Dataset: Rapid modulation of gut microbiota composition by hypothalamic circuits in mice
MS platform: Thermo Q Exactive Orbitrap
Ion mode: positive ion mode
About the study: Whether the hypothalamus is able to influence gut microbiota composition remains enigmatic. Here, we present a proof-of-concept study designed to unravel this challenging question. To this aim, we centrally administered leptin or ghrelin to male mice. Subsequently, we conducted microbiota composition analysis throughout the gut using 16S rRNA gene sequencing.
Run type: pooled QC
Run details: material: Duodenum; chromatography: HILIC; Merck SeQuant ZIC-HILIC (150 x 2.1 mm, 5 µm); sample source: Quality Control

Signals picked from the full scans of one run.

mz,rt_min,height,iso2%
358.331,5.01,9.8e5,3
310.164,5.01,2.8e5,-
512.467,5.01,1.2e5,-
158.154,5.01,7.1e4,-
259.201,5.01,5.2e4,-
81.065,5.01,3.8e4,-
136.087,5.01,3.8e4,-
81.026,5.01,3.6e4,-
85.076,5.01,2.9e4,-
89.071,5.01,2.6e4,-
154.097,5.01,2.6e4,-
138.102,5.01,2.4e4,-
165.112,5.01,2.2e4,-
72.081,5.07,2.5e5,-
180.102,5.07,2.3e5,-
293.113,5.07,7.4e4,-
432.383,5.07,5.8e4,-
222.112,5.07,5.0e4,-
333.217,5.07,4.7e4,-
98.071,5.07,4.7e4,-
176.164,5.07,2.6e4,-
131.081,5.07,2.1e4,-
108.068,5.12,5.5e5,-
156.138,5.12,3.9e5,-
67.042,5.12,2.6e5,-
245.077,5.12,2.5e5,-
668.332,5.12,2.3e5,-
777.394,5.12,2.2e5,-
113.034,5.12,1.6e5,-
240.196,5.12,1.5e5,-
174.185,5.12,1.3e5,-
484.436,5.12,1.2e5,-
476.373,5.12,1.1e5,-
482.420,5.12,1.1e5,-
154.038,5.12,1.1e5,-
794.421,5.12,9.6e4,-
83.052,5.12,7.4e4,-
208.064,5.12,5.6e4,-
541.196,5.12,5.6e4,-
140.107,5.12,5.4e4,-
170.067,5.12,5.2e4,-
466.316,5.12,4.0e4,-
196.133,5.12,3.6e4,-
364.117,5.12,2.7e4,-
214.180,5.18,6.5e5,-
138.091,5.18,5.6e5,-
685.358,5.18,4.9e5,12
456.405,5.18,4.3e5,-
194.067,5.18,4.2e5,-
472.342,5.18,1.4e5,-
139.061,5.18,1.1e5,-
257.113,5.18,8.3e4,-
205.097,5.18,8.0e4,-
474.358,5.18,7.3e4,-
194.154,5.18,6.3e4,-
275.123,5.18,3.7e4,-
154.025,5.18,3.4e4,-
434.203,5.18,3.1e4,-
223.144,5.18,2.8e4,-
258.145,5.18,2.7e4,-
140.143,5.18,2.3e4,-
166.123,5.23,4.4e5,-
342.263,5.23,3.5e5,-
180.138,5.23,2.7e5,10
442.389,5.23,2.6e5,-
114.091,5.23,1.6e5,-
316.211,5.23,1.2e5,-
176.118,5.23,1.0e5,-
440.373,5.23,7.5e4,-
208.169,5.23,4.4e4,-
519.113,5.23,2.6e4,-
450.358,5.29,3.3e5,-
286.310,5.29,2.7e5,-
446.326,5.29,2.5e5,-
185.107,5.29,1.9e5,-
190.107,5.29,1.9e5,-
144.138,5.29,1.8e5,-
414.321,5.29,1.7e5,-
66.034,5.29,1.5e5,-
300.326,5.29,2.8e4,-
186.149,5.29,2.7e4,-
83.040,5.34,2.0e5,-
210.123,5.34,1.5e5,-
60.081,5.34,1.2e5,-
277.154,5.34,1.0e5,-
264.126,5.34,7.9e4,-
96.057,5.34,6.2e4,-
278.142,5.34,6.0e4,-
95.057,5.34,5.9e4,-
199.180,5.34,4.1e4,-
164.107,5.34,3.8e4,-
284.294,5.34,3.8e4,-
175.071,5.34,3.3e4,-
124.112,5.39,8.9e5,-
84.057,5.39,6.6e5,-
196.169,5.39,6.3e5,-
414.357,5.39,5.8e5,-
83.080,5.39,2.5e5,-
412.342,5.39,1.8e5,-
85.028,5.39,1.5e5,-
